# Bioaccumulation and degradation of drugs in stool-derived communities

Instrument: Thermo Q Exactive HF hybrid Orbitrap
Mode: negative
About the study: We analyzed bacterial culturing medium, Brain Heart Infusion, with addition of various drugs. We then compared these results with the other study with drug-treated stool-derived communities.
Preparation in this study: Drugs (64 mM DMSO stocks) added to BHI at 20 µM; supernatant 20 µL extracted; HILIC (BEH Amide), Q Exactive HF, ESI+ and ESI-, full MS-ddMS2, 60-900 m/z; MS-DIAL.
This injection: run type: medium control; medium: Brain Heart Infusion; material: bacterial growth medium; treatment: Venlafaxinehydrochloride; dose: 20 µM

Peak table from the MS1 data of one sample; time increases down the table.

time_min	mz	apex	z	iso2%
1.04	273.017	3.3e5	-	-
1.04	162.982	2.2e5	-	-
1.04	244.968	1.6e5	-	-
1.04	230.103	1.4e5	-	-
1.05	425.241	1.1e6	-	-
1.05	226.072	1.1e6	1	-
1.05	152.035	6.1e5	-	-
1.05	215.103	5.7e5	-	-
1.05	501.200	5.6e5	1	-
1.05	287.086	2.9e5	-	-
1.05	117.375	2.8e5	-	-
1.05	397.033	2.3e5	-	-
1.05	337.030	2.2e5	-	-
1.05	233.066	2.0e5	-	-
1.05	353.025	1.9e5	-	-
1.05	137.035	1.7e5	-	-
1.05	317.099	1.5e5	-	-
1.05	129.018	1.4e5	-	-
1.06	399.189	7.2e5	-	-
1.06	273.073	4.9e5	-	-
1.06	365.097	3.5e5	-	-
1.06	453.163	2.7e5	-	-
1.06	535.187	1.8e5	-	-
1.06	146.027	1.6e5	-	-
1.06	92.006	1.5e5	-	-
1.06	161.026	1.4e5	-	-
1.06	287.032	1.4e5	-	-
1.06	131.071	1.4e5	-	-
1.06	114.024	1.3e5	-	-
1.06	89.020	4.5e5	-	-
1.06	227.067	3.5e5	-	-
1.06	315.120	3.2e5	-	-
1.06	193.995	2.2e5	-	-
1.06	372.214	1.6e5	-	-
1.06	239.015	1.5e5	-	-
1.06	333.018	1.4e5	-	-
1.06	90.987	1.4e5	-	-
1.06	307.002	1.3e5	-	-
1.07	128.931	7.5e5	-	-
1.07	165.066	4.6e5	-	-
1.07	473.166	3.8e5	-	-
1.07	153.066	2.5e5	-	-
1.07	261.065	2.1e5	-	-
1.07	320.099	2.0e5	-	-
1.07	433.176	1.7e5	-	-
1.07	271.021	1.5e5	-	-
1.07	212.038	1.4e5	-	-
1.07	152.996	1.4e5	-	-
1.07	470.172	6.6e5	-	-
1.07	226.085	5.2e5	-	-
1.07	293.076	2.9e5	-	-
1.07	240.017	1.7e5	-	-
1.08	181.098	7.1e5	-	-
1.08	507.153	1.9e5	-	-
1.08	475.182	1.8e5	-	-
1.08	279.018	1.6e5	-	-
1.09	116.996	1.2e6	-	-
1.09	89.009	9.3e5	-	-
1.09	519.159	7.3e5	1	-
1.09	325.013	4.6e5	-	-
1.09	256.119	2.1e5	-	-
1.09	566.284	1.8e5	-	-
1.09	245.079	1.5e5	-	-
1.09	438.200	1.4e5	-	-
1.09	337.102	1.3e5	-	-
1.09	143.034	1.9e5	-	-
1.09	295.053	1.9e5	-	-
1.09	428.167	1.5e5	-	-
1.09	509.169	1.5e5	-	-
1.10	148.062	9.1e5	-	-
1.10	202.108	8.1e5	1	-
1.10	212.104	6.4e5	-	-
1.10	181.071	1.9e5	-	-
1.10	111.008	1.7e5	-	-
1.10	350.148	1.4e5	-	-
1.11	487.187	1.2e6	1	-
1.11	101.024	6.6e5	-	-
1.11	187.941	2.2e5	-	-
1.11	472.187	2.0e5	-	-
1.11	317.136	2.0e5	-	-
1.12	167.082	1.8e5	-	-
1.12	197.012	1.7e5	-	-
1.12	455.216	1.3e6	1	-
1.12	290.034	4.0e5	-	-
1.12	327.029	2.9e5	-	-
1.12	196.072	2.5e5	-	-
1.12	259.150	1.4e5	-	-
1.13	147.029	1.4e6	-	-
1.13	179.038	3.0e5	-	-
1.13	225.023	2.9e5	-	-
1.13	228.100	2.3e5	-	-
1.13	238.049	2.3e5	-	-
1.13	186.077	2.3e5	-	-
1.13	206.013	2.0e5	-	-
1.13	430.183	1.8e5	-	-
1.13	568.299	1.6e5	-	-
1.14	174.077	1.3e6	1	-
1.14	168.066	1.2e6	1	-
1.14	263.080	2.4e5	-	-
1.14	500.216	1.3e5	-	-
1.14	230.067	4.6e5	-	-
1.14	377.168	1.4e5	-	-
1.15	316.065	2.3e5	-	-
1.15	248.078	2.2e5	-	-
1.15	169.061	1.7e5	-	-
1.16	182.093	3.9e5	-	-
1.16	502.231	2.1e5	-	-
1.16	201.051	2.1e5	-	-
1.17	175.061	5.9e5	-	-
1.17	269.115	2.5e5	-	-
1.17	273.146	2.1e5	-	-
1.17	211.072	1.4e6	-	-
1.17	376.165	5.1e5	-	-
1.17	171.946	4.0e5	-	-
1.17	203.997	3.8e5	-	-
1.17	403.184	2.5e5	1	-
1.17	188.002	1.3e5	-	-
1.18	157.011	2.2e5	-	-
1.18	164.035	1.6e5	-	-
1.18	378.162	1.6e5	-	-
1.18	296.125	1.6e5	-	-
1.18	171.066	1.3e5	-	-
1.19	213.124	7.2e5	-	-
1.19	80.916	6.3e5	-	-
1.19	258.092	3.1e5	-	-
1.19	89.027	1.6e5	-	-
1.19	389.147	1.5e5	-	-
1.19	78.918	7.2e5	-	-
1.19	310.097	2.5e5	-	-
1.19	335.092	2.3e5	-	-
1.19	326.111	1.8e5	-	-
1.20	204.041	1.2e6	1	-
1.21	160.051	1.5e5	-	-
1.21	185.056	1.4e5	-	-
1.21	300.119	2.2e5	-	-
1.21	364.152	1.8e5	-	-
1.21	362.111	1.3e5	-	-
1.22	239.077	1.7e5	-	-
1.23	149.045	4.3e5	-	-
1.23	356.044	2.1e5	-	-
1.23	319.945	1.5e5	-	-
1.24	299.115	1.3e6	-	-
1.24	226.120	4.5e5	1	-
1.24	320.125	6.2e5	1	-
1.24	275.123	5.9e5	-	-
1.24	345.121	4.9e5	-	-
1.24	165.074	3.4e5	-	-
1.24	195.051	2.9e5	-	-
1.24	309.046	2.5e5	-	-
1.24	131.034	2.3e5	-	-
1.24	354.046	2.3e5	-	-
1.24	140.985	2.1e5	-	-
1.24	228.971	1.4e5	-	-
1.25	311.044	2.7e5	-	-
1.25	527.227	2.1e5	-	-
1.25	321.070	1.9e5	-	-
1.25	204.791	1.4e5	-	-
1.26	289.002	7.6e5	-	-
1.26	61.987	6.3e5	-	-
1.26	435.189	4.2e5	1	-
1.26	130.079	2.2e5	-	-
1.26	183.113	5.0e5	-	-
1.26	224.988	3.5e5	-	-
1.27	287.004	6.7e5	1	-
1.27	379.041	5.4e5	1	90
1.27	226.986	3.4e5	-	-
1.27	373.173	3.3e5	-	-
1.27	307.030	2.6e5	-	-
1.27	309.028	2.5e5	-	-
1.27	338.136	2.2e5	-	-
1.27	163.006	1.6e5	-	-
1.27	259.055	1.5e5	-	-
1.28	177.040	6.6e5	-	-
1.28	257.114	5.8e5	1	-
1.28	276.120	2.3e5	-	-
1.28	450.188	1.6e5	-	-
1.28	333.083	1.5e5	-	-
1.28	215.067	1.5e5	-	-
1.28	280.104	1.4e5	-	-
1.29	314.172	6.2e5	-	-
1.29	182.045	5.9e5	-	-
1.29	396.096	5.0e5	1	-
1.29	394.098	4.9e5	-	-
1.29	227.164	2.8e5	-	-
1.29	273.109	2.0e5	-	-
1.29	261.109	1.9e5	-	-
1.29	444.181	1.9e5	-	-
1.29	454.181	1.9e5	-	-
1.29	222.765	1.7e5	-	-
1.29	224.763	1.4e5	-	-
1.29	367.004	1.3e5	-	-
1.29	358.162	3.7e5	-	-
1.29	145.050	2.1e5	-	-
1.29	198.038	2.0e5	-	-
1.29	301.769	1.6e5	3	-
1.29	108.045	1.3e5	-	-
1.30	252.737	2.2e5	-	-
1.30	275.981	1.5e5	-	-
1.31	380.146	4.7e5	1	-
1.31	329.014	4.2e5	1	-
1.31	423.116	2.8e5	-	-
1.31	196.061	2.1e5	-	-
1.31	248.741	1.6e5	-	-
1.31	478.202	1.5e5	-	-
1.31	229.976	1.4e5	-	-
1.31	345.719	1.4e5	-	-
1.31	250.739	3.9e5	-	-
1.31	329.658	2.1e5	-	-
1.31	331.655	2.1e5	-	-
1.31	335.110	2.0e5	-	-
1.31	206.789	2.0e5	-	-
1.31	298.684	1.7e5	-	-
1.31	239.140	1.7e5	-	-
1.31	182.824	1.5e5	-	-
1.31	377.603	1.5e5	-	-
1.32	287.705	1.6e5	-	-
1.32	130.057	1.5e5	-	-
1.32	341.135	1.3e5	-	-
1.33	171.041	6.5e5	-	-
1.33	331.012	4.3e5	-	-
1.33	294.689	4.3e5	-	-
1.33	296.686	4.1e5	-	-
1.33	373.607	1.7e5	-	-
1.33	292.691	1.6e5	-	-
1.33	116.920	1.5e5	-	-
1.33	219.077	6.9e5	-	-
1.33	204.051	4.7e5	-	-
1.33	197.093	3.0e5	-	-
1.33	297.028	2.9e5	-	-
1.33	375.605	2.8e5	-	-
1.33	251.023	2.1e5	-	-
1.33	290.136	1.5e5	-	-
1.33	287.013	1.4e5	-	-
1.34	283.978	6.5e5	-	-
1.34	285.976	6.2e5	-	-
1.34	199.108	4.2e5	-	-
1.34	343.013	1.7e5	-	-
1.34	507.165	1.6e5	-	-
1.35	239.004	6.5e5	-	-
1.35	241.002	5.6e5	-	-
1.35	259.102	3.1e5	-	-
1.35	356.146	2.6e5	-	-
1.35	285.708	1.7e5	-	-
1.35	341.015	1.5e5	-	-
1.35	214.974	1.3e5	-	-
1.36	243.099	1.1e6	1	-
1.36	144.923	8.1e5	-	-
1.36	61.987	7.0e5	-	-
1.36	250.057	4.4e5	-	-
1.36	432.163	2.2e5	-	-
1.36	289.012	2.1e5	-	-
1.36	383.146	1.7e5	-	-
1.36	505.167	1.6e5	-	-
1.36	409.173	1.5e5	-	-
1.36	128.959	1.3e5	-	-
1.36	339.002	1.3e5	-	-
1.36	115.920	1.2e6	-	-
1.36	114.019	4.3e5	-	-
1.36	387.189	3.4e5	-	-
1.36	305.014	2.5e5	-	-
1.36	307.012	2.4e5	-	-
1.36	421.173	1.8e5	-	-
1.36	337.004	1.6e5	-	-
1.36	476.187	1.4e5	-	-
1.37	100.933	1.2e6	-	-
1.37	453.200	6.4e5	1	-
1.37	293.136	5.2e5	-	-
1.37	477.199	3.9e5	-	-
1.37	489.199	2.8e5	-	-
1.37	273.071	2.6e5	-	-
1.37	281.998	1.4e5	-	-
1.38	181.098	2.7e5	-	-
1.38	285.065	2.4e5	-	-
1.38	451.184	1.2e6	1	-
1.38	475.184	5.7e5	-	-
1.38	385.173	3.5e5	-	-
1.38	430.147	3.0e5	-	-
1.38	202.018	2.7e5	-	-
1.38	338.109	2.3e5	-	-
1.38	511.183	2.1e5	-	-
1.38	156.057	1.3e5	-	-
1.39	87.008	1.5e6	-	-
1.39	267.109	3.6e5	-	-
1.39	167.001	3.4e5	-	-
1.39	262.039	2.9e5	-	-
1.39	359.146	2.8e5	-	-
1.39	316.151	2.3e5	-	-
1.39	71.013	2.2e5	-	-
1.39	165.066	1.8e5	-	-
1.39	438.200	1.6e5	-	-
1.40	314.115	1.2e6	1	-
1.40	382.162	6.2e5	1	-
1.40	487.184	3.5e5	1	-
1.40	240.028	3.1e5	-	-
1.40	406.162	2.7e5	-	-
1.40	332.021	2.7e5	-	-
1.40	257.078	2.6e5	-	-
1.40	325.013	2.4e5	-	-
1.40	426.244	2.2e5	-	-
1.40	226.085	2.0e5	-	-
1.40	384.178	1.9e5	-	-
1.40	287.994	1.7e5	-	-
1.40	306.120	1.6e5	-	-
1.40	427.184	1.5e5	-	-
1.40	190.050	1.5e5	-	-
1.40	466.147	1.3e5	-	-
1.41	201.088	5.1e5	-	-
1.41	293.076	2.5e5	-	-
1.41	395.146	1.3e5	-	-
1.41	227.037	1.3e5	-	-
1.41	270.060	1.3e5	-	-
1.41	436.184	2.8e5	-	-
1.41	215.973	2.7e5	-	-
1.41	388.188	2.5e5	1	-
1.41	361.125	1.6e5	-	-
1.41	138.019	1.4e5	-	-
1.42	411.225	6.5e5	1	-
1.42	313.141	3.4e5	-	-
1.43	115.920	1.2e6	-	-
1.43	113.035	5.3e5	-	-
1.43	270.099	3.1e5	-	-
1.43	248.078	1.9e5	-	-
1.43	224.054	1.7e5	-	-
1.43	182.057	1.7e5	-	-
1.43	126.066	1.6e5	-	-
1.43	274.130	1.5e5	-	-
1.43	336.130	1.4e5	-	-
1.43	125.046	8.6e5	-	-
1.43	159.046	5.2e5	-	-
1.43	290.125	2.9e5	-	-
1.43	157.061	2.0e5	-	-
1.44	303.083	2.0e5	-	-
1.44	96.008	1.9e5	-	-
1.44	151.051	1.3e5	-	-
1.45	133.022	9.4e5	-	-
1.45	133.055	3.5e5	-	-
1.45	133.056	3.1e5	-	-
1.45	199.061	2.1e5	-	-
1.45	203.082	2.1e5	-	-
1.45	246.065	1.9e5	-	-
1.45	301.012	1.4e5	-	-
1.45	222.974	4.4e5	-	-
1.45	369.130	3.1e5	-	-
1.45	367.162	3.1e5	-	-
1.45	179.034	2.1e5	-	-
1.45	213.088	2.0e5	-	-
1.45	339.123	1.7e5	-	-
1.45	128.959	1.7e5	-	-
1.45	201.038	1.4e5	-	-
1.45	438.152	1.3e5	-	-
1.46	263.071	1.3e6	-	-
1.46	125.046	9.5e5	-	-
1.46	246.088	4.6e5	1	-
1.46	198.077	1.6e5	-	-
1.46	133.060	1.6e5	-	-
1.46	101.933	1.5e5	-	-
1.46	315.028	1.4e5	-	-
1.46	373.162	1.4e5	-	-
1.46	158.050	1.3e5	-	-
1.47	258.062	3.7e5	-	-
1.47	257.097	2.3e5	-	-
1.47	259.094	1.7e5	-	-
1.47	410.160	1.4e5	-	-
1.47	153.066	1.3e5	-	-
1.47	325.184	1.3e5	-	-
1.48	182.996	6.2e5	-	-
1.48	326.049	4.8e5	-	-
1.48	310.120	3.9e5	1	-
1.48	176.082	2.9e5	-	-
1.48	256.838	2.0e5	-	-
1.48	229.058	1.7e5	-	-
1.48	298.104	1.6e5	-	-
1.48	115.920	1.1e6	-	-
1.48	346.115	5.4e5	1	-
1.48	248.033	5.2e5	1	37
1.48	235.926	2.8e5	-	-
1.48	152.035	2.5e5	-	-
1.48	300.073	2.2e5	-	-
1.48	218.026	1.6e5	-	-
1.49	248.023	4.3e5	-	-
1.49	398.193	2.3e5	-	-
1.49	232.975	1.7e5	-	-
1.49	183.041	1.6e5	-	-
1.49	311.169	1.5e5	-	-
1.50	119.034	6.9e5	-	-
1.50	454.183	5.4e5	1	-
1.50	316.107	3.9e5	-	-
1.50	245.045	1.9e5	-	-
1.50	333.083	2.5e5	-	-
1.50	181.061	1.5e5	-	-
1.51	247.044	2.5e5	-	-
1.51	191.014	1.8e5	-	-
1.51	296.042	1.8e5	-	-
1.51	362.092	1.4e5	-	-
1.51	232.939	1.3e5	-	-
1.52	196.072	5.9e5	-	-
1.52	270.066	4.6e5	-	-
1.52	230.050	1.5e5	-	-
1.52	305.216	1.3e5	-	-
1.53	376.181	2.9e5	-	-
